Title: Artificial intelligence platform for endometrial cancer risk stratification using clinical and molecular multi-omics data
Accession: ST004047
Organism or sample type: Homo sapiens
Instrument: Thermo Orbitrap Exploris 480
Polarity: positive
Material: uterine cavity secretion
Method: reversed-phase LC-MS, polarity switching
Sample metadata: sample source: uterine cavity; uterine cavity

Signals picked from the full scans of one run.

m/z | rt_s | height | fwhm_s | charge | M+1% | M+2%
168.133 | 529 | 5.5e6 | 3 | - | - | -
697.519 | 529 | 3.9e6 | 7 | - | - | -
1053.466 | 529 | 3.1e6 | 3 | - | - | -
79.284 | 529 | 2.9e6 | 3 | - | - | -
875.588 | 529 | 1.1e7 | 3 | - | - | -
266.284 | 529 | 1.1e7 | 3 | - | - | -
460.280 | 529 | 9.1e6 | 4 | - | - | -
377.326 | 530 | 5.3e6 | 3 | - | - | -
454.389 | 530 | 2.9e6 | 3 | - | - | -
70.057 | 531 | 1.3e7 | 3 | - | - | -
415.254 | 531 | 1.1e7 | 3 | - | - | -
70.384 | 531 | 1.0e7 | 3 | - | - | -
157.126 | 531 | 5.2e6 | 3 | - | - | -
70.496 | 531 | 3.9e6 | 3 | - | - | -
618.183 | 532 | 6.7e6 | 15 | - | - | -
603.292 | 532 | 5.7e6 | 4 | - | - | -
546.282 | 532 | 4.7e6 | 5 | - | - | -
609.470 | 532 | 4.1e6 | 3 | - | - | -
371.227 | 533 | 1.3e7 | 3 | - | - | -
146.119 | 533 | 5.8e6 | 3 | - | - | -
810.601 | 533 | 5.1e6 | 5 | - | - | -
329.305 | 533 | 2.6e6 | 15 | - | - | -
526.377 | 535 | 1.0e7 | 3 | - | - | -
354.337 | 535 | 3.8e6 | 4 | - | - | -
818.620 | 535 | 4.9e6 | 3 | - | - | -
135.113 | 535 | 4.6e6 | 3 | - | - | -
610.526 | 535 | 3.8e6 | 3 | - | - | -
839.624 | 535 | 3.5e6 | 3 | - | - | -
890.660 | 535 | 2.6e6 | 3 | - | - | -
327.201 | 536 | 1.4e7 | 4 | - | - | -
270.279 | 536 | 6.6e6 | 3 | - | - | -
750.545 | 537 | 4.5e6 | 10 | - | - | -
84.081 | 537 | 4.0e6 | 26 | - | - | -
490.329 | 537 | 7.6e6 | 3 | - | - | -
782.569 | 537 | 4.8e6 | 21 | - | - | -
765.533 | 537 | 4.2e6 | 3 | - | - | -
774.593 | 538 | 8.5e6 | 4 | 1 | 66 | -
557.414 | 538 | 4.4e6 | 3 | 2 | 65 | -
124.106 | 538 | 3.6e6 | 3 | - | - | -
992.729 | 538 | 2.0e6 | 5 | - | - | -
84.286 | 538 | 2.0e6 | 17 | - | - | -
868.645 | 539 | 5.5e6 | 5 | 2 | 111 | -
177.112 | 539 | 5.3e6 | 18 | - | - | -
566.499 | 539 | 5.0e6 | 3 | - | - | -
580.514 | 539 | 3.3e6 | 3 | - | - | -
686.504 | 539 | 3.3e6 | 3 | - | - | -
626.482 | 539 | 2.1e6 | 3 | - | - | -
971.214 | 540 | 3.2e6 | 3 | - | - | -
919.682 | 540 | 2.7e6 | 5 | 2 | 124 | -
116.416 | 540 | 2.7e6 | 3 | - | - | -
562.327 | 540 | 2.0e6 | 3 | - | - | -
1021.746 | 540 | 2.0e6 | 5 | - | - | -
506.360 | 541 | 9.5e6 | 4 | 1 | 31 | -
546.353 | 541 | 7.8e6 | 6 | 1 | 51 | -
536.452 | 541 | 3.6e6 | 3 | - | - | -
687.511 | 541 | 2.3e6 | 5 | - | - | -
473.324 | 541 | 1.4e7 | 4 | 1 | 28 | -
513.387 | 541 | 6.7e6 | 3 | 2 | 60 | -
522.473 | 541 | 5.6e6 | 3 | - | - | -
1008.738 | 541 | 5.1e6 | 3 | 1 | 69 | -
536.488 | 541 | 4.5e6 | 3 | - | - | -
892.656 | 541 | 2.7e6 | 21 | - | - | -
964.714 | 542 | 1.1e7 | 3 | 1 | 56 | -
491.374 | 542 | 8.0e6 | 3 | - | - | -
1139.540 | 542 | 5.3e6 | 7 | 1 | 69 | 33
598.453 | 542 | 3.5e6 | 4 | - | - | -
582.456 | 542 | 2.6e6 | 3 | - | - | -
897.667 | 543 | 4.3e6 | 5 | 2 | 104 | -
948.701 | 543 | 2.4e6 | 4 | 2 | 138 | -
999.735 | 543 | 2.2e6 | 3 | 2 | 105 | -
482.861 | 543 | 2.0e6 | 3 | - | - | -
495.389 | 543 | 1.8e6 | 12 | - | - | -
554.426 | 543 | 5.9e6 | 3 | - | - | -
452.315 | 543 | 4.2e6 | 3 | - | - | -
211.110 | 543 | 1.8e6 | 3 | - | - | -
706.858 | 543 | 1.7e6 | 5 | 3 | 81 | -
195.123 | 544 | 1.4e7 | 4 | - | - | -
429.298 | 544 | 9.4e6 | 4 | 1 | 27 | -
263.270 | 544 | 8.7e6 | 7 | - | - | -
323.235 | 544 | 5.9e6 | 5 | - | - | -
961.714 | 544 | 4.7e6 | 3 | - | - | -
469.361 | 544 | 3.7e6 | 3 | 2 | 69 | -
478.447 | 544 | 3.7e6 | 3 | - | - | -
277.285 | 544 | 1.9e6 | 10 | - | - | -
71.085 | 544 | 1.4e6 | 6 | - | - | -
1005.685 | 544 | 1.2e6 | 3 | - | - | -
963.641 | 545 | 1.3e7 | 3 | 1 | 56 | 18
235.238 | 545 | 9.8e6 | 7 | 1 | 13 | -
647.470 | 545 | 3.5e6 | 3 | - | - | -
540.377 | 545 | 2.1e6 | 3 | - | - | -
740.548 | 545 | 1.8e6 | 4 | 3 | 125 | -
683.542 | 545 | 1.7e6 | 3 | - | - | -
421.271 | 545 | 1.4e6 | 3 | - | - | -
823.603 | 545 | 1.2e6 | 4 | - | - | -
464.313 | 545 | 8.1e6 | 5 | 1 | 35 | -
764.536 | 545 | 4.4e6 | 5 | 1 | 53 | -
504.306 | 545 | 4.1e6 | 5 | - | - | -
310.311 | 545 | 3.9e6 | 4 | - | - | -
510.400 | 545 | 3.3e6 | 3 | - | - | -
73.717 | 545 | 2.3e6 | 5 | - | - | -
634.458 | 545 | 2.3e6 | 6 | - | - | -
670.527 | 545 | 2.1e6 | 7 | - | - | -
538.431 | 545 | 1.9e6 | 3 | - | - | -
845.629 | 545 | 1.5e6 | 5 | - | - | -
604.505 | 545 | 1.4e6 | 3 | - | - | -
522.355 | 545 | 1.4e6 | 11 | - | - | -
734.555 | 545 | 9.9e5 | 13 | - | - | -
624.472 | 545 | 9.4e5 | 6 | - | - | -
563.551 | 546 | 9.2e6 | 3 | 1 | 38 | -
917.688 | 546 | 6.1e6 | 3 | 1 | 53 | -
603.444 | 546 | 4.4e6 | 3 | - | - | -
1097.493 | 546 | 4.2e6 | 4 | 1 | 76 | -
926.689 | 546 | 4.2e6 | 4 | 2 | 87 | -
881.616 | 546 | 3.8e6 | 3 | - | - | -
938.403 | 546 | 3.5e6 | 6 | 1 | 56 | -
551.328 | 546 | 3.4e6 | 8 | - | - | -
977.722 | 546 | 3.4e6 | 6 | 2 | 64 | -
226.217 | 546 | 3.3e6 | 3 | - | - | -
212.201 | 546 | 2.8e6 | 3 | - | - | -
198.185 | 546 | 2.5e6 | 2 | - | - | -
447.348 | 546 | 2.4e6 | 4 | - | - | -
495.266 | 546 | 2.3e6 | 9 | 1 | 37 | -
685.436 | 546 | 2.2e6 | 9 | 1 | 44 | -
473.345 | 546 | 2.2e6 | 19 | - | - | -
791.560 | 546 | 2.1e6 | 4 | 2 | 77 | -
1029.256 | 546 | 2.0e6 | 4 | 2 | 81 | -
240.232 | 546 | 2.0e6 | 3 | - | - | -
944.725 | 546 | 1.7e6 | 3 | - | - | -
81.070 | 546 | 1.7e6 | 5 | - | - | -
582.470 | 546 | 1.6e6 | 2 | - | - | -
515.355 | 546 | 1.5e6 | 3 | - | - | -
897.594 | 546 | 1.5e6 | 3 | - | - | -
73.829 | 546 | 1.3e6 | 9 | - | - | -
936.682 | 546 | 1.2e6 | 15 | - | - | -
95.086 | 546 | 1.1e6 | 3 | - | - | -
548.298 | 546 | 1.0e6 | 4 | - | - | -
80.168 | 546 | 9.4e5 | 6 | - | - | -
607.391 | 547 | 7.8e6 | 8 | 1 | 47 | 14
508.340 | 547 | 5.9e6 | 3 | 1 | 26 | -
724.528 | 547 | 5.6e6 | 13 | - | - | -
808.587 | 547 | 2.3e6 | 14 | - | - | -
725.872 | 547 | 2.3e6 | 5 | 3 | 107 | -
466.374 | 547 | 2.1e6 | 3 | - | - | -
897.448 | 547 | 1.9e6 | 4 | - | - | -
576.402 | 547 | 1.7e6 | 4 | - | - | -
692.183 | 547 | 1.5e6 | 3 | - | - | -
405.369 | 547 | 7.9e6 | 5 | 1 | 24 | -
385.271 | 547 | 7.2e6 | 4 | 1 | 24 | -
133.086 | 547 | 6.8e6 | 7 | - | - | -
285.279 | 547 | 4.3e6 | 4 | - | - | -
853.566 | 547 | 2.3e6 | 4 | - | - | -
1080.294 | 547 | 1.2e6 | 3 | - | - | -
735.543 | 547 | 1.2e6 | 5 | - | - | -
564.447 | 547 | 1.2e6 | 3 | - | - | -
774.904 | 547 | 1.2e6 | 3 | - | - | -
311.269 | 547 | 1.1e6 | 44 | - | - | -
796.587 | 547 | 9.2e5 | 7 | - | - | -
837.590 | 548 | 4.6e6 | 4 | - | - | -
769.546 | 548 | 4.3e6 | 3 | 2 | 67 | -
955.708 | 548 | 3.9e6 | 5 | 2 | 106 | -
873.662 | 548 | 3.3e6 | 4 | 1 | 43 | -
793.916 | 548 | 2.6e6 | 3 | - | - | -
643.151 | 548 | 2.4e6 | 4 | - | - | -
92.516 | 548 | 2.0e6 | 3 | - | - | -
494.405 | 548 | 1.9e6 | 3 | - | - | -
759.893 | 548 | 1.8e6 | 3 | 3 | 147 | -
657.827 | 548 | 1.4e6 | 3 | - | - | -
794.251 | 548 | 1.3e6 | 5 | - | - | -
105.110 | 548 | 8.6e5 | 5 | - | - | -
692.518 | 548 | 8.2e5 | 4 | - | - | -
545.351 | 548 | 8.1e5 | 4 | - | - | -
816.619 | 548 | 8.0e5 | 11 | - | - | -
102.091 | 549 | 1.4e7 | 16 | - | - | -
260.238 | 549 | 8.4e6 | 4 | 1 | 14 | -
330.246 | 549 | 4.9e6 | 5 | 1 | 18 | -
537.435 | 549 | 3.1e6 | 3 | - | - | -
711.196 | 549 | 1.6e6 | 3 | 3 | 110 | -
429.318 | 549 | 1.6e6 | 18 | - | - | -
854.557 | 549 | 1.1e6 | 10 | - | - | -
677.842 | 549 | 1.1e6 | 4 | - | - | -
712.199 | 549 | 1.1e6 | 3 | - | - | -
115.123 | 549 | 7.9e5 | 5 | - | - | -
764.574 | 549 | 1.3e7 | 9 | 1 | 60 | -
793.562 | 549 | 8.1e6 | 3 | - | - | -
750.558 | 549 | 6.3e6 | 8 | 1 | 50 | 13
780.570 | 549 | 6.2e6 | 9 | 1 | 59 | -
270.280 | 549 | 4.5e6 | 5 | - | - | -
559.418 | 549 | 3.6e6 | 3 | 1 | 33 | -
1006.745 | 549 | 1.8e6 | 5 | 2 | 105 | -
677.173 | 549 | 1.7e6 | 4 | - | - | -
745.219 | 549 | 1.4e6 | 5 | 3 | 120 | -
643.485 | 549 | 1.3e6 | 5 | - | - | -
87.735 | 549 | 1.2e6 | 3 | - | - | -
385.292 | 549 | 1.2e6 | 9 | - | - | -
1108.809 | 549 | 8.7e5 | 3 | - | - | -
610.185 | 549 | 8.7e5 | 6 | - | - | -
337.274 | 549 | 8.7e5 | 5 | - | - | -
778.553 | 549 | 8.6e5 | 5 | - | - | -
829.636 | 550 | 6.9e6 | 3 | 1 | 44 | -
794.583 | 550 | 5.6e6 | 9 | 1 | 51 | -
